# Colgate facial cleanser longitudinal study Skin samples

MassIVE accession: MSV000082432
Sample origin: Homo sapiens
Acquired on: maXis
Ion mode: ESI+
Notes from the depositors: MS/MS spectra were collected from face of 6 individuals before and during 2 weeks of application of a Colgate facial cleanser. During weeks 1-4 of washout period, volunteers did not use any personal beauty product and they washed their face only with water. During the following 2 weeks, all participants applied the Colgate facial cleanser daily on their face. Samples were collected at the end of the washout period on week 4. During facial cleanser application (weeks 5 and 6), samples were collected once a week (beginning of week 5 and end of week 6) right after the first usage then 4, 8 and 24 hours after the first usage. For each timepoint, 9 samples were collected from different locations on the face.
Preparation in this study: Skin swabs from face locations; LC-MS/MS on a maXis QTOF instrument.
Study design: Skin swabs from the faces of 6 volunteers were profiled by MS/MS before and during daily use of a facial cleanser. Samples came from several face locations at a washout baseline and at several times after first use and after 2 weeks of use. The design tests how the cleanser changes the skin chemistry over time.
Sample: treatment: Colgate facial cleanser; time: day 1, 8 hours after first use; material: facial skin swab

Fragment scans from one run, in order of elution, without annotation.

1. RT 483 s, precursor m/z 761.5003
m/e I(rel)
761.4995 999
703.4949 90
704.4894 56
759.5182 38
311.3010 30
757.5419 20
477.2292 20
743.5288 18
184.0726 18
604.5341 16
377.2236 15
247.1233 15
419.3173 15
139.1120 15

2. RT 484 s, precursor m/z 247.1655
m/e I(rel)
124.0869 999
247.1685 573
125.0904 501
169.0769 270

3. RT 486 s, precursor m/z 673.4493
m/e I(rel)
673.4558 999
615.4594 141
671.4727 141
384.2831 91
427.3617 90
438.3506 82
149.1304 77
277.2079 75
167.0680 73
403.2865 73
213.1158 69
447.2288 68
161.1030 66
387.2182 65

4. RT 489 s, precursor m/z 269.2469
m/e I(rel)
219.2049 999
237.2187 553
101.0636 452
222.1477 452
135.1194 421
163.1499 390
141.1655 377
198.0721 364
125.1273 358
205.2038 358
107.0842 352
174.0931 346
97.0977 314
238.2162 314

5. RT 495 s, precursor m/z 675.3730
m/e I(rel)
675.3713 999
673.4705 294
555.4191 142
673.4302 118
419.2390 87
117.0941 84
655.4662 69
135.1043 65
287.1729 65
595.4705 64
417.2262 62
556.4197 62
329.1605 61
171.0264 57

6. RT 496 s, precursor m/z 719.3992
m/e I(rel)
719.3973 999
717.5104 172
717.4696 68
600.4484 66
599.4421 58
203.1055 43
716.4619 39
449.3255 38
195.1116 35
341.2548 33
675.4446 31
139.0593 29
347.1712 29
329.1752 28

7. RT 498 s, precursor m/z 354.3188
m/e I(rel)
331.3021 999
219.2108 489
313.2839 485
332.3067 485
201.1739 456
293.2860 307
99.0647 290
354.3183 278
229.1066 270
213.1906 261
111.0414 253
337.2505 249
281.2816 211
275.2734 178

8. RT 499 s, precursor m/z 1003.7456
m/e I(rel)
173.1527 999
231.1940 418
1003.7513 218
115.1111 209
249.2054 158
175.1310 151
347.2711 130
233.1770 125
365.2957 89
1001.6530 87
191.1610 85
289.2369 72
117.0917 71
307.2486 68

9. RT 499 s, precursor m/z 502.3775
m/e I(rel)
117.0915 999
115.1109 455
173.1540 376
175.1327 356
115.0744 352
291.2161 303
233.1184 256
500.3740 186
233.1745 181
465.3495 161
457.2881 157
179.1086 152
313.2687 137
346.2894 137

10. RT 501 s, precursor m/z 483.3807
m/e I(rel)
483.3811 999
481.3591 103
481.3896 96
303.3079 67
218.1017 62
347.1776 62
224.1591 52
321.2648 49
201.0735 49
325.2691 47
133.0863 44
209.1133 44
179.1047 42
105.0691 40

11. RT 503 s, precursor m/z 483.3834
m/e I(rel)
483.3822 999
211.1325 360
481.3718 330
175.1152 270
212.1347 192
99.0458 186
83.0853 170
165.1329 166
128.0783 164
113.0583 156
247.2287 141
179.1094 133
311.2287 133
262.2511 127

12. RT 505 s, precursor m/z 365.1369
m/e I(rel)
365.1329 999
127.1555 132
125.0913 112
327.1930 87
207.1374 82
363.2006 74
189.1215 73
195.1191 71
181.1210 63
363.1618 36

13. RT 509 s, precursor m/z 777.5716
m/e I(rel)
777.5639 999
775.5467 300
693.9975 223
184.0748 185
484.3770 91
773.5165 80
462.3714 75
483.3686 67
774.5369 64
341.1496 61
547.3671 61
95.0526 60
365.1390 59
461.3707 57

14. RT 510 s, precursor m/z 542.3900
m/e I(rel)
173.1533 999
115.1114 956
117.0910 446
231.1954 387
81.0303 226
233.1732 207
175.1338 177
174.1552 134
255.1575 131
291.2190 131
249.2052 127
371.2430 119
429.2837 118
234.1770 117

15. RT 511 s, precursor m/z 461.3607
m/e I(rel)
461.3636 999
443.3874 334
444.3825 228
151.1109 202
211.1771 195
155.1090 192
206.1275 192
210.1236 182
235.1326 180
205.1104 177
111.1179 175
172.1184 167
445.3140 162
155.1508 157

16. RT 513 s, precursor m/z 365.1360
m/e I(rel)
365.1394 999
363.2231 120
363.1820 85
346.1690 74
291.1494 68
323.2991 63
217.1054 58
347.0552 58
363.1620 51
237.1132 26
363.3286 19

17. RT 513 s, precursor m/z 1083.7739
m/e I(rel)
1083.7728 999
1081.7295 50
383.2173 32
253.1646 30
365.2061 28
389.2478 28
291.1641 25
101.0963 25
333.1639 24
206.1125 23
181.1261 22
301.1864 22
279.1935 21
530.3564 21

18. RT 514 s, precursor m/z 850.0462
m/e I(rel)
808.0031 999
850.0494 367
675.9831 225
847.5951 180
563.9647 134
251.1659 93
809.0089 93
321.1785 76
533.3860 73
534.3867 73
168.1155 68
227.9283 67
241.1005 65
215.1286 63

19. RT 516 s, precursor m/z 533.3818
m/e I(rel)
533.3824 999
531.3154 114
222.2213 101
175.1481 99
291.2064 98
115.0759 97
308.1090 92
113.0562 86
217.1435 80
345.2077 80
242.2837 78
262.2570 78
262.1852 76
368.0784 76

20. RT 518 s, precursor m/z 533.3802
m/e I(rel)
533.3812 999
296.2589 109
298.2735 108
280.2672 105
255.2269 98
531.3772 97
207.1012 51
516.4767 46
228.2141 46
273.1726 45
254.2365 40
479.4259 37
275.1721 37
313.1715 37

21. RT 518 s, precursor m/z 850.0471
m/e I(rel)
808.0007 999
850.0432 618
847.6125 168
809.0068 148
847.5807 145
583.9908 141
245.9406 111
675.9754 110
381.1825 96
189.1586 92
236.9698 91
565.9561 90
230.9272 81
449.3503 80

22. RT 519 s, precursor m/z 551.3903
m/e I(rel)
551.3853 999
280.2603 326
534.4776 185
549.4224 116
549.3672 114
240.1260 112
549.4685 106
315.2776 104
262.2486 102
111.0824 97
535.5077 84
239.1223 82
385.4607 82
432.2704 80

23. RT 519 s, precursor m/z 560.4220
m/e I(rel)
115.1106 999
117.0908 989
175.1325 972
173.1537 788
233.1726 601
118.0936 205
291.2152 156
176.1371 124
349.2610 107
234.1867 81
231.1975 77
560.4147 73
237.1169 66
350.2574 65

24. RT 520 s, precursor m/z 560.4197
m/e I(rel)
117.0910 999
175.1328 690
115.1120 413
233.1755 385
173.1531 368
291.2151 191
174.1573 127
118.0960 84
231.1911 77
407.2925 65
465.3474 63
116.1156 63
101.0962 59
349.2671 59

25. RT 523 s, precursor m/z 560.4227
m/e I(rel)
117.0903 999
175.1326 844
115.1113 681
173.1520 642
233.1731 623
291.2149 242
174.1548 165
115.0736 121
231.1980 113
349.2562 98
232.1989 87
101.0962 84
234.1813 81
541.3993 71

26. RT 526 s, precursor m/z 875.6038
m/e I(rel)
875.6083 999
873.5772 61
872.6141 54
873.6416 48
428.3969 40
98.0567 38
209.0365 32
245.1163 30
336.2147 29
337.2209 29
798.5878 28
363.2162 27
311.2201 27
420.2870 27

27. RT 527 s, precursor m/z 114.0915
m/e I(rel)
114.0915 999
114.0283 159
113.0700 157
114.0482 40

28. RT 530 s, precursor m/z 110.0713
m/e I(rel)
110.0708 999
94.9542 42

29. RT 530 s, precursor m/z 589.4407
m/e I(rel)
117.0915 999
175.1335 819
173.1533 816
115.1107 680
233.1738 386
231.1940 315
291.2150 223
349.2505 159
174.1558 125
234.1810 124
176.1330 112
292.2288 81
191.1391 68
523.3733 59

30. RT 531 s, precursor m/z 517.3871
m/e I(rel)
517.3839 999
233.1137 998
235.1267 323
234.1185 250
515.3547 203
133.0955 101
236.1422 101
225.0769 84
515.4438 84
279.2386 72
390.2533 72
337.2109 71
250.2479 62
255.1213 61

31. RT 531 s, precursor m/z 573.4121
m/e I(rel)
319.1864 999
573.4197 698
317.1752 674
318.1688 451
301.1739 286
411.3720 241
571.4052 226
87.0415 214
315.1694 193
441.3558 193
181.1213 190
227.1935 184
251.1657 184
487.2469 184

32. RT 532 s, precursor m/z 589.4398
m/e I(rel)
117.0909 999
175.1322 851
115.1115 669
173.1526 630
233.1735 433
291.2148 281
115.0762 158
174.1574 154
101.0965 126
234.1779 116
349.2591 93
231.1931 86
116.1157 86
407.3051 85

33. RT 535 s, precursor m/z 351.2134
m/e I(rel)
351.2143 999
223.0856 175
291.2039 169
349.2427 132
233.0856 124
315.2529 121
332.2192 121
95.0513 115
312.3228 107
101.0597 90
349.2006 90

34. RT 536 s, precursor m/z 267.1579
m/e I(rel)
267.1545 999
94.0734 149
207.1354 137
209.0864 137
109.0980 96
123.0748 84
189.1660 41

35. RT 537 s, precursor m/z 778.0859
m/e I(rel)
693.9888 999
778.0897 307
736.0363 216
775.5314 180
267.1685 169
561.9728 169
248.9212 148
775.5849 136
776.5490 132
371.1047 129
264.2713 125
421.2331 121
110.0720 119
108.0898 116

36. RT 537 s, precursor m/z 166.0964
m/e I(rel)
166.0936 999
124.0860 401
149.1324 97
84.0536 27

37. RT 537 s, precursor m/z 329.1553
m/e I(rel)
329.1532 999
99.0579 299
291.2841 249
205.1541 198
171.1066 185
123.0793 172
183.0655 165
271.2844 165
225.0436 161
235.0920 161
252.2024 158
283.2173 155
247.1319 145
251.2002 141

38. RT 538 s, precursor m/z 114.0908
m/e I(rel)
114.0916 999
113.0752 130
114.0543 110

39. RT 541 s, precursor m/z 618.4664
m/e I(rel)
117.0911 999
173.1543 676
175.1312 613
115.1118 499
233.1748 461
291.2174 253
616.5623 131
231.1947 128
234.1800 127
116.1203 108
349.2647 94
292.2147 91
174.1579 75
176.1380 71

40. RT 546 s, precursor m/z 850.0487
m/e I(rel)
807.9993 999
850.0492 630
809.0031 147
675.9816 65
117.0908 36
810.0071 35
281.2460 35
227.2032 31
563.9740 29
451.9511 29
655.9784 25
199.1672 23
175.1319 22
583.9750 22

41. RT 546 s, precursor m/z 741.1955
m/e I(rel)
299.0619 999
503.1071 476
429.0890 382
300.0639 358
359.0259 342
239.0944 262
504.1097 224
281.0517 204
344.9755 198
355.0692 197
415.0335 173
360.0273 152
301.0632 117
505.1013 113

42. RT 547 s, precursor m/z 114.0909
m/e I(rel)
114.0915 999
113.0645 185
113.7263 128
114.4193 41

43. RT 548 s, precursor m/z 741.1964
m/e I(rel)
299.0619 999
503.1077 598
429.0891 515
300.0613 345
504.1074 317
355.0681 241
359.0284 233
239.0944 205
301.0614 153
281.0506 148
225.0405 141
431.0941 135
505.1071 131
430.0929 131

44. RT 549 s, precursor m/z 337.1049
m/e I(rel)
337.1044 999
335.2180 172
125.0184 138
227.1691 132
97.1048 129
335.2908 100
297.3084 95
195.1688 89
251.2343 85
322.3200 85
301.2143 74
321.3275 74
123.0824 72
219.1162 64

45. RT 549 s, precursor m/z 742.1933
m/e I(rel)
299.0628 999
429.0873 439
300.0622 376
503.1036 310
504.1083 284
359.0260 268
301.0652 210
117.0906 179
430.0846 159
239.0918 154
240.0899 128
416.0291 123
431.0899 122
356.0755 111

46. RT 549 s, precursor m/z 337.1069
m/e I(rel)
337.1082 999
93.0721 180
231.1313 177
135.1154 172
179.0658 162
172.1305 157
209.1369 157
217.1205 139
131.1054 137
293.1290 134
290.2761 131
335.2176 121
123.0802 114
321.2774 106

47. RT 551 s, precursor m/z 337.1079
m/e I(rel)
321.3156 999
335.1783 783
123.0809 592
84.0856 507
153.0992 492
139.1136 484
289.2282 438
299.0535 423
167.0693 415
188.1152 415
142.1214 353
125.1337 315
318.1684 269
335.2350 261

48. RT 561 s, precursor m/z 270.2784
m/e I(rel)
270.2756 999
212.1344 202
171.0931 199
211.0969 189
163.1432 180
175.1075 177
181.1214 168
165.1269 153
200.1986 125
254.2097 119
233.1441 89

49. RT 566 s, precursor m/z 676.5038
m/e I(rel)
173.1526 999
117.0907 868
175.1326 842
115.1114 817
233.1735 547
291.2159 324
231.1938 247
115.0752 143
349.2564 139
101.0955 131
407.3008 122
174.1553 107
234.1763 93
116.1151 71

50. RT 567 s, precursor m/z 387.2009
m/e I(rel)
387.1985 999
341.1953 300
385.2466 289
385.2959 207
322.3309 149
340.3517 140
385.1766 136
97.0616 131
123.0790 127
151.0701 120
385.3520 120
149.0392 116
272.1946 111
271.1530 107

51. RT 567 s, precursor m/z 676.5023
m/e I(rel)
173.1535 999
117.0907 987
115.1114 863
175.1326 782
233.1740 592
291.2189 268
231.1959 234
115.0766 144
349.2594 135
174.1567 132
407.3001 106
234.1783 98
176.1363 95
101.0966 81

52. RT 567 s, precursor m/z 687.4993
m/e I(rel)
173.1538 999
115.1111 572
175.1334 414
117.0919 375
231.1937 326
233.1737 245
291.2159 155
174.1582 109
243.1742 99
272.1957 92
289.2423 86
214.1529 84
101.0952 84
115.0743 83

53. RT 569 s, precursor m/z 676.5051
m/e I(rel)
173.1534 999
117.0907 641
175.1330 599
115.1118 573
233.1747 522
291.2145 234
231.1961 176
349.2585 147
174.1565 116
101.0952 99
115.0742 97
407.3023 79
176.1362 65
234.1771 65

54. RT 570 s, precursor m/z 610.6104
m/e I(rel)
608.5340 999
610.6144 887
593.6083 341
592.6057 304
309.2824 255
607.5292 255
175.1326 233
382.3943 218
295.2529 211
241.2223 186
351.2841 164
330.2462 160
225.1678 158
274.2777 151

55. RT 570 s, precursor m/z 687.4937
m/e I(rel)
173.1531 999
115.1124 782
175.1329 435
231.1961 370
117.0909 370
233.1746 369
174.1587 152
214.1545 137
347.2804 119
185.1295 117
101.0978 109
243.1726 108
349.2612 107
291.2138 100

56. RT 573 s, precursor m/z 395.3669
m/e I(rel)
145.0981 999
395.3628 841
127.1121 556
187.1539 533
179.1036 511
191.0766 481
277.2511 436
109.0975 390
279.1476 390
123.1181 383
335.1754 383
149.1265 368
219.1176 368
241.2040 346

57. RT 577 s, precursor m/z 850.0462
m/e I(rel)
807.9999 999
850.0453 352
809.0078 209
675.9792 203
543.9612 95
319.9348 72
676.9822 68
583.9763 63
203.1283 63
227.9238 62
563.9727 56
297.9316 49
101.0596 48
228.9118 41

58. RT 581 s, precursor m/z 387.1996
m/e I(rel)
387.2007 999
309.2249 336
385.2666 306
311.1631 276
385.2162 204
187.0953 196
137.0923 183
368.3895 179
209.1101 149
340.3398 149
369.3941 149
230.1605 115
109.0996 55

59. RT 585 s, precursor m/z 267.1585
m/e I(rel)
267.1549 999
113.0648 218
161.1314 196
189.1228 196
127.0685 144
250.1478 74
251.1959 55

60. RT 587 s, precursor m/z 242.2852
m/e I(rel)
242.2862 999
113.1328 249
95.0849 214
195.1385 159
110.0655 114
81.0142 45
